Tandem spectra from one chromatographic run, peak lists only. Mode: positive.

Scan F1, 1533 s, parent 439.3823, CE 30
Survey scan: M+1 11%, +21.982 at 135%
Peak m/z	height
88.0292	84
133.0845	90
240.1503	96
436.7722	100

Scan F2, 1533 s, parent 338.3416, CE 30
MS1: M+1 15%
Peak m/z	height
65.9837	35
256.2626	44
290.9064	34
338.3436	100

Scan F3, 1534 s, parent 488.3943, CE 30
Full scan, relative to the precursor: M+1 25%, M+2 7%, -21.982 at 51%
Peak m/z	height
51.9989	97
60.1419	100
69.2928	81
172.7246	90
204.2209	92

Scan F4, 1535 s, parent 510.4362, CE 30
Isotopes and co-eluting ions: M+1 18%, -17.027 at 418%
Peak m/z	height
59.5687	94
67.9209	100
98.7002	97
133.0868	96
271.8112	93
386.5991	95

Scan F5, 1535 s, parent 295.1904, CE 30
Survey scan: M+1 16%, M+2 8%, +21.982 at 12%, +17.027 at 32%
Peak m/z	height
53.0491	84
76.0350	81
98.1285	83
112.0099	84
113.0587	81
116.9789	98
163.8717	77
165.1208	94
178.0252	88
180.0413	82
201.7746	82
235.9684	100
274.2374	79
287.1997	85

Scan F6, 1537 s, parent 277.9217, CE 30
Peak m/z	height
51.1086	20
53.5982	19
99.4635	20
107.9665	100
131.4869	21

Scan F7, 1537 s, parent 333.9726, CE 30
Peak m/z	height
67.9312	41
104.9923	100
106.0768	44
129.9278	43
138.0825	43
316.3169	44

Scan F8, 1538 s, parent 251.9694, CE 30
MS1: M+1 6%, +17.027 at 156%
Peak m/z	height
99.9191	26
102.1277	100
151.4427	30
185.2526	26

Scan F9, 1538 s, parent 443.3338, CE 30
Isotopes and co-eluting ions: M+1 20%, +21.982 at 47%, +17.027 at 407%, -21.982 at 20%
Peak m/z	height
64.1686	13
328.4524	13
352.2780	13
422.1602	14
443.3339	100

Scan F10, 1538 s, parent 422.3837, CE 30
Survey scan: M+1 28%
Peak m/z	height
61.3549	100
98.4779	86
266.8450	85

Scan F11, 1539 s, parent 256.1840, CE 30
Peak m/z	height
60.4910	36
111.6997	41
194.0100	100
256.1860	84

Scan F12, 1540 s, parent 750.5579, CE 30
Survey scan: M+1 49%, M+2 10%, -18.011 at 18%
Peak m/z	height
88.1119	100

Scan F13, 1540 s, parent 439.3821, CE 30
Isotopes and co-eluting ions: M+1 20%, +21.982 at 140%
Peak m/z	height
95.1090	59
122.0405	54
133.0859	93
239.1481	100

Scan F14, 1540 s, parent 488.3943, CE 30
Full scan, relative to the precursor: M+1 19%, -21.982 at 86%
Peak m/z	height
62.1130	91
88.1115	100
453.9272	90

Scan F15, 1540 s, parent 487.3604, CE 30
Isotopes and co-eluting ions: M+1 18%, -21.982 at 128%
Peak m/z	height
75.0953	18
84.8822	16
87.0955	18
134.8359	16
188.1866	17
487.3629	100

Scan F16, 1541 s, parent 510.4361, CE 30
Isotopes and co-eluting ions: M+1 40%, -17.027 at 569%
Peak m/z	height
56.6564	77
73.9248	81
88.3191	80
96.3760	71
96.3853	100
135.4158	86
191.2790	90
266.7033	73

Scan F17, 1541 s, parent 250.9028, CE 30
Peak m/z	height
80.9476	42
107.9667	44
118.1228	67
119.1262	36
132.1375	100
133.1416	89
189.0025	23
227.1350	21

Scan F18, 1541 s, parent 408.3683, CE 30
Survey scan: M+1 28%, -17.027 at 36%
Peak m/z	height
52.3687	79
69.3502	77
74.4798	75
104.8245	86
382.2213	80
395.8592	100

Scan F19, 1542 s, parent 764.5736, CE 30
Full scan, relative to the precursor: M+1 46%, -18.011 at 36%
Peak m/z	height
102.1275	100

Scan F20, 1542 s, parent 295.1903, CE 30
Peak m/z	height
66.8011	100
78.2763	95

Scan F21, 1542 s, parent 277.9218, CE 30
Peak m/z	height
55.8680	17
60.6524	18
62.8432	18
91.2499	21
107.9665	100

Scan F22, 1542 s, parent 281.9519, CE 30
Peak m/z	height
78.0142	28
104.9923	100
247.9861	28

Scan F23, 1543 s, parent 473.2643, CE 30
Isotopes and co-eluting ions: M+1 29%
Peak m/z	height
55.8540	21
59.0602	100
67.8641	19
68.7540	25
80.6882	19

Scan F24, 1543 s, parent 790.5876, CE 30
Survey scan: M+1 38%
Peak m/z	height
89.0596	90
133.0864	100
179.9932	40
188.6710	37

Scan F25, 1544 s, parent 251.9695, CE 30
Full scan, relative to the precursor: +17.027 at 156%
Peak m/z	height
65.9332	23
102.1197	24
102.1276	100
175.1393	22
245.0409	24

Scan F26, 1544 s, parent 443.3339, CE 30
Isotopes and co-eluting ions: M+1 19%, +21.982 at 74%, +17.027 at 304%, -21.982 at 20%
Peak m/z	height
59.0601	16
137.1522	13
192.1416	14
443.3324	100

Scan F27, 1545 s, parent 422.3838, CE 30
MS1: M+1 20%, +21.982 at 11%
Peak m/z	height
50.9179	94
71.0590	95
109.0112	100
130.8590	95

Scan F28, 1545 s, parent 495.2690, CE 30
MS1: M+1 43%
Peak m/z	height
102.1276	73
300.3486	70
372.6548	100
413.2650	94

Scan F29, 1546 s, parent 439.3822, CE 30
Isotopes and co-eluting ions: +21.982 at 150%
Peak m/z	height
63.9907	100
369.2233	95
397.4449	87
423.9966	82

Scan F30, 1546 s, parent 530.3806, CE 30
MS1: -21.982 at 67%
Peak m/z	height
72.7577	89
106.8410	100
182.7661	90
203.6648	91
210.2943	99
236.4213	90
274.3735	91
284.6597	94
379.5439	100

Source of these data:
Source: Caenorhabditis elegans
Instrument: Thermo Orbitrap ID-X Tribrid
Run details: genotype: osm-8(dr170) ptr-23(dr180) double mutant; material: whole worms (day 1 adults); method: positive mode lipidomics, C18; medium: NGM plates with OP50, 51 mM NaCl; time: day 1 adult; sample source: C.Elegans tissue
Project: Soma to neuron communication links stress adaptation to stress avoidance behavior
